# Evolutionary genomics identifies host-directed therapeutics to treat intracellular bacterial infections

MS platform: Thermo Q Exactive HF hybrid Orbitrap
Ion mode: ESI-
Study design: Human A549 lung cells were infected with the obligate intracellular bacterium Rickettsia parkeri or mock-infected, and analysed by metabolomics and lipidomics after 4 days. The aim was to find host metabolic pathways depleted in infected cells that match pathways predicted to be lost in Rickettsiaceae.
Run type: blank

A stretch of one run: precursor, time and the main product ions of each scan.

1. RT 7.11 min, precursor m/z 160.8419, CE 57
56.9777	5
99.9257	21
116.9284	85
117.9284	7
142.9248	13
160.8421	100

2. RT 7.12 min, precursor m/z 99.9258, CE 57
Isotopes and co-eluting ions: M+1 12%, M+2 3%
67.9122	1
68.6660	1
99.9258	100

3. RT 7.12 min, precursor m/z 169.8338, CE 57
132.8677	31
134.8653	100
169.8340	19

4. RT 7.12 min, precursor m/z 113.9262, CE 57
73.0123	14
94.0992	15
97.9314	100
113.9261	89

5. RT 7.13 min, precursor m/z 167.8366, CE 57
132.8678	100
167.8367	18

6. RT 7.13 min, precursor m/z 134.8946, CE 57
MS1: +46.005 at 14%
99.9257	22
134.8946	100

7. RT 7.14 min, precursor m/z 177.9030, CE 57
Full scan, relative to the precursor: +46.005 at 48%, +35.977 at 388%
99.9258	20
177.9030	100

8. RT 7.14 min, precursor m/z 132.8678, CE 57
99.9258	14
115.9207	90
132.8678	100

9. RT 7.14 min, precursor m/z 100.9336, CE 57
54.0515	6
62.9899	5
100.9335	100

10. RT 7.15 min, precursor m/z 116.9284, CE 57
99.9258	74
116.9285	100

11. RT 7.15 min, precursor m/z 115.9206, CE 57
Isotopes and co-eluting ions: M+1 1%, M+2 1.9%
99.9258	67
115.9206	100

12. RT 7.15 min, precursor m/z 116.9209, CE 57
99.9258	100

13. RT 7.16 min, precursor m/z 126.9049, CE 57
65.8471	2
85.3882	3
98.9727	2
108.3559	2
121.5510	2
126.9049	100

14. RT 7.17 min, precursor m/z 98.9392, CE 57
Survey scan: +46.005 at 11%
78.9657	100
97.0067	22
98.9391	40

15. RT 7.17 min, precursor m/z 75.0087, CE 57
57.3636	8
60.4826	8
60.5554	7
75.0088	100

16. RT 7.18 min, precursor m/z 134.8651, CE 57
57.0021	3
99.9258	55
134.8654	100

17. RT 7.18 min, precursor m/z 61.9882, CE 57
61.9882	100

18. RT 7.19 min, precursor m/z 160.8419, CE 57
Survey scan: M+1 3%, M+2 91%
99.9255	8
116.9285	35
142.9247	8
160.8421	100

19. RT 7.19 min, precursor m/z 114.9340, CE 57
94.0358	5
97.9313	79
99.9259	29
114.9339	100

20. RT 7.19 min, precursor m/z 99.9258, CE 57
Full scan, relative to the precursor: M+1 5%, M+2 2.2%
99.9258	100

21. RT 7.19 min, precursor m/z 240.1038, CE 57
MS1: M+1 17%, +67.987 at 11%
135.0978	51
148.0714	24
162.8940	20
179.0878	80
181.8978	64
183.9129	100
195.0824	58
203.8750	19
209.7793	17
219.8461	27

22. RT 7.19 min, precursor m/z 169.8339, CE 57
126.8812	4
132.8677	27
134.8653	100
169.8343	22

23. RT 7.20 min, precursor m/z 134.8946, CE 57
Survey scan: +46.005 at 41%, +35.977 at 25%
54.0184	1
99.9258	22
134.8946	100

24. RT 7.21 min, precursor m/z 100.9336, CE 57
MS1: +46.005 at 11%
99.9258	100
100.9259	4
100.9336	11

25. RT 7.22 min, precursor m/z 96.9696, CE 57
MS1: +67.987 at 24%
78.9590	100
96.9697	11

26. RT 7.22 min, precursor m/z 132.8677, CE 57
81.0691	2
87.1079	3
99.9924	3
115.9206	23
132.8677	100

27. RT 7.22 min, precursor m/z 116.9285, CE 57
99.9258	73
116.9285	100

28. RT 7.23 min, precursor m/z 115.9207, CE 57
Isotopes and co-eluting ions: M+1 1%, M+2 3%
99.9258	67
115.9207	100

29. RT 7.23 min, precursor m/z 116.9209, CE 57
99.9258	100

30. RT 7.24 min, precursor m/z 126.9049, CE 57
126.8812	6
126.9050	100

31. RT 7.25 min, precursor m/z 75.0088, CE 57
54.6067	5
72.9931	10
75.0088	100

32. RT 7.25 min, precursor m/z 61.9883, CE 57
61.9882	100

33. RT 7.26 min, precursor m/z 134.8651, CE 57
99.9258	25
134.8654	100

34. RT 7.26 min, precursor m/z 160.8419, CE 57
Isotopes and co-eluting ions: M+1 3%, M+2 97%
57.9884	2
99.9255	4
116.9283	16
142.9250	3
160.8422	100

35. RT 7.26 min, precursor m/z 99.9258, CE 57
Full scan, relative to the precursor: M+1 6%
52.4389	2
59.9247	2
64.0884	2
89.3391	2
92.6921	2
99.9258	100

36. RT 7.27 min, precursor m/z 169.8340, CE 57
132.8678	28
134.8653	100
169.8338	16

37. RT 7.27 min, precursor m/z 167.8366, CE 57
132.8678	100
167.8365	16

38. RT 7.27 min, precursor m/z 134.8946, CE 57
68.9197	3
89.1254	3
99.9257	26
134.8946	100

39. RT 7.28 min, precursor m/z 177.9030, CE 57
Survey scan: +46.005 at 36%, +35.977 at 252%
54.3609	1
63.9933	2
65.7382	1
69.3184	2
71.4944	2
73.3434	1
84.3112	1
99.9258	21
112.5664	1
177.9030	100

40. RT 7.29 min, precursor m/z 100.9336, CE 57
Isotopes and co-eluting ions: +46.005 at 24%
55.8946	9
68.9136	10
70.1007	10
100.9336	100

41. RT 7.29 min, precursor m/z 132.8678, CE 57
83.9845	2
97.9883	2
99.9261	3
104.9067	3
115.9206	12
132.8678	100

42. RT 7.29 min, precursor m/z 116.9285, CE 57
99.9258	69
116.9285	100

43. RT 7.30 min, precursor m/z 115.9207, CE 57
99.9258	100
115.9206	83

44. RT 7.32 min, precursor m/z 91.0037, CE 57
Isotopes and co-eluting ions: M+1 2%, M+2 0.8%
91.0274	100

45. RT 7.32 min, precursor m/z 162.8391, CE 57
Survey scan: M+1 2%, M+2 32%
51.3591	2
52.2824	2
57.3967	2
61.4579	2
98.4004	2
115.6575	2
118.9924	7
129.3483	2
140.4868	2
141.6129	2
141.8497	2
162.8391	100

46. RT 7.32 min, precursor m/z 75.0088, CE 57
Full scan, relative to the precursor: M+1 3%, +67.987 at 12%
50.6198	6
66.6701	5
75.0087	100

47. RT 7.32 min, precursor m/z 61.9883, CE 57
61.9883	100

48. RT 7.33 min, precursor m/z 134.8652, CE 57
54.8113	2
66.5742	2
79.6148	2
93.1742	2
99.9259	12
134.8653	100

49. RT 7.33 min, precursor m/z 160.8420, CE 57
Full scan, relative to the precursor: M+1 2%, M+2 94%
62.0226	2
70.8606	3
76.8407	2
116.9287	10
160.8421	100

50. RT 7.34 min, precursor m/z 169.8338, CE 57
126.8807	7
132.8677	30
134.8654	100
169.8347	20

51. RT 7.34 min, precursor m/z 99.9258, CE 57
50.8931	2
99.9258	100

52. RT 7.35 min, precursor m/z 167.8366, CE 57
132.8678	100
167.8362	12

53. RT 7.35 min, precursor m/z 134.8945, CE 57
53.0428	4
99.9257	25
134.8947	100

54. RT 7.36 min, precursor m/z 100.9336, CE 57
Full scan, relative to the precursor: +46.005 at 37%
93.0505	17
100.9333	100

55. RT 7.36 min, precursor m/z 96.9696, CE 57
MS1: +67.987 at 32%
78.9591	100
96.9697	12

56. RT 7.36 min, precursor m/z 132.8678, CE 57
50.5421	2
51.1679	2
51.8475	2
58.1844	2
60.4317	2
69.8273	2
90.1644	2
98.1752	2
115.9205	5
132.8679	100

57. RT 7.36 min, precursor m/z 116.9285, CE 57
99.9258	74
116.9285	100

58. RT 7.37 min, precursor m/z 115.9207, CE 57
99.9258	93
115.9207	100

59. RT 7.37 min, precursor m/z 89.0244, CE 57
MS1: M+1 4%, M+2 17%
57.4830	6
89.0243	100

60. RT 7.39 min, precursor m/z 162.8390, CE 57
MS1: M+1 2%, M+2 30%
104.9080	2
118.9924	6
138.9275	2
162.8391	100

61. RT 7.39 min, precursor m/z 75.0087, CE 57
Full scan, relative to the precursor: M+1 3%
51.8538	5
61.0237	5
67.0892	6
69.6598	6
75.0088	100

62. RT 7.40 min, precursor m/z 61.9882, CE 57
61.9882	100

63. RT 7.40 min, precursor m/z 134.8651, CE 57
56.9385	1
82.0721	2
99.9256	5
134.8653	100

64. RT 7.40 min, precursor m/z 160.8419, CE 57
62.6301	2
69.1789	2
72.6659	2
78.1849	2
116.9284	6
156.1294	2
160.8420	100

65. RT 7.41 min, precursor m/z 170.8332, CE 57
62.5665	7
76.3551	7
80.8622	7
82.5689	6
125.8736	8
126.8809	100
144.2211	6
170.8330	92

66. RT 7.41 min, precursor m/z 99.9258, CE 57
56.6640	5
62.0030	5
75.8026	5
93.3986	4
99.9257	100

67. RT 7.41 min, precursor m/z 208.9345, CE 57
53.3249	93
65.7291	80
71.6842	96
104.9954	96
109.6908	92
145.0091	100

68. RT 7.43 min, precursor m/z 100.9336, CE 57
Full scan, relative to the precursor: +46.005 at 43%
99.9258	100
100.9259	4
100.9335	11
100.9677	4

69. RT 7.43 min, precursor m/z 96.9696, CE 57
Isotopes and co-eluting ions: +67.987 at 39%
78.9590	100
96.9696	12

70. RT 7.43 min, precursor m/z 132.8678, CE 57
50.5680	2
84.2046	2
115.9208	5
132.8678	100

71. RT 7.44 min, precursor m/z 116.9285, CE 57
99.9258	67
116.9285	100

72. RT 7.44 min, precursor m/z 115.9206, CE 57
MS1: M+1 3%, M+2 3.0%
88.0408	8
99.9258	96
115.9206	100

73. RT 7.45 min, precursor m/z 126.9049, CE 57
51.7762	3
73.7958	3
126.9049	100

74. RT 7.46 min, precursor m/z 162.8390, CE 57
56.0040	2
69.9017	2
109.9676	2
118.9928	4
140.9196	2
162.8390	100
